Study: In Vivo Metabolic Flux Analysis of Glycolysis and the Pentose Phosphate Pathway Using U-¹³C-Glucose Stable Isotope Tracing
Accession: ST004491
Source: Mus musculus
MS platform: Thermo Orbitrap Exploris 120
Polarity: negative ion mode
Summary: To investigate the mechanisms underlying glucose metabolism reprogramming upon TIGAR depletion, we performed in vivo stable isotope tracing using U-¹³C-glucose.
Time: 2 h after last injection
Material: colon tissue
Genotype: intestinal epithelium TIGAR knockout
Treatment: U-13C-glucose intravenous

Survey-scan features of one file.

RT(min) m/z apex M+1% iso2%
1.27 216.8538 1.1e6 - -
1.27 195.9058 2.5e5 18 -
1.27 161.9136 2.5e5 - -
1.28 134.8947 1.2e6 - -
1.28 160.9355 3.5e5 - -
1.29 229.9298 5.4e5 - -
1.29 154.9474 3.0e5 - -
1.29 197.0229 5.5e5 - -
1.29 285.2071 2.6e5 20 -
1.29 217.8539 2.6e5 - -
1.31 133.9918 2.2e5 - -
1.31 197.0229 6.1e5 - -
1.31 288.8988 2.3e5 - -
1.31 147.0299 1.4e6 7 -
1.31 129.0194 4.0e5 8 -
1.31 89.0244 3.8e5 - -
1.32 141.0169 4.5e5 - -
1.33 226.8303 3.3e5 - -
1.34 126.9050 1.9e6 - -
1.34 73.0295 3.6e5 - -
1.36 117.9287 1.8e6 - -
1.36 136.8920 3.4e5 - -
1.36 150.0230 1.5e6 - -
1.36 114.9341 9.7e5 - -
1.36 89.0244 4.2e5 - -
1.36 94.9950 4.1e5 - -
1.36 159.9392 2.9e5 - -
1.37 197.0229 1.5e6 - -
1.37 359.0031 9.1e5 12 59
1.37 325.0654 5.9e5 17 -
1.37 543.0515 5.5e5 - -
1.37 509.1138 4.8e5 22 -
1.37 99.9258 4.4e5 - -
1.37 544.0486 4.0e5 35 -
1.37 299.9799 3.7e5 - -
1.37 566.0311 3.5e5 16 -
1.37 298.9820 3.5e5 - -
1.37 651.3498 3.2e5 33 -
1.37 582.0051 2.3e5 27 -
1.38 360.0008 1.3e6 14 5
1.38 152.0355 1.3e6 10 10
1.38 246.0724 1.1e6 - -
1.38 114.9341 1.1e6 - -
1.38 168.9894 9.0e5 - -
1.38 140.0353 6.2e5 10 -
1.38 525.0876 5.0e5 24 -
1.38 249.0824 4.0e5 - -
1.38 325.0528 3.6e5 19 16
1.38 114.9493 3.0e5 - -
1.38 228.0514 3.0e5 25 -
1.38 306.0580 1.6e6 13 -
1.38 153.0306 1.2e6 10 -
1.38 248.0790 8.9e5 - -
1.38 247.0757 7.9e5 - -
1.38 82.0298 3.3e5 - -
1.38 572.2185 3.1e5 - -
1.38 509.2175 2.2e5 38 -
1.39 152.0353 1.3e6 - -
1.39 80.9652 4.5e5 - -
1.39 244.0599 4.5e5 - -
1.39 157.1234 2.5e5 - -
1.39 98.9491 2.3e5 - -
1.39 182.0459 2.3e5 - -
1.39 132.0302 2.2e5 - -
1.39 250.0857 2.2e5 - -
1.39 436.0178 1.1e6 - -
1.39 177.0339 9.4e5 9 7
1.39 417.0567 5.9e5 17 7
1.39 112.9856 5.7e5 - -
1.39 437.0150 2.9e5 28 -
1.39 281.0460 2.3e5 - -
1.40 435.0205 1.0e6 - -
1.40 401.0827 6.7e5 20 -
1.40 572.0566 5.7e5 - -
1.40 245.0659 3.0e5 14 -
1.40 114.9341 1.3e6 - -
1.40 92.0254 1.1e6 - -
1.40 136.0283 6.1e5 - -
1.40 202.0788 9.2e5 - -
1.40 118.9269 7.9e5 - -
1.40 324.9770 4.7e5 - -
1.40 343.9877 3.3e5 - -
1.40 340.9930 2.8e5 - -
1.40 124.0074 2.2e5 - -
1.41 158.9391 1.7e6 - -
1.41 111.0200 1.7e6 - -
1.41 379.1007 1.3e6 18 6
1.41 203.0866 4.3e5 - -
1.41 265.1479 1.4e6 - -
1.41 571.2890 6.7e5 35 10
1.41 293.1799 4.0e5 18 -
1.41 339.1999 3.2e5 - -
1.41 196.0087 2.9e5 - -
1.41 405.2681 2.3e5 34 -
1.42 227.9255 4.0e5 - -
1.42 325.1843 2.5e5 21 -
1.42 600.3239 2.3e5 27 -
1.42 326.9895 2.1e6 13 41
1.42 92.0254 1.4e6 5 -
1.42 168.9894 9.2e5 - -
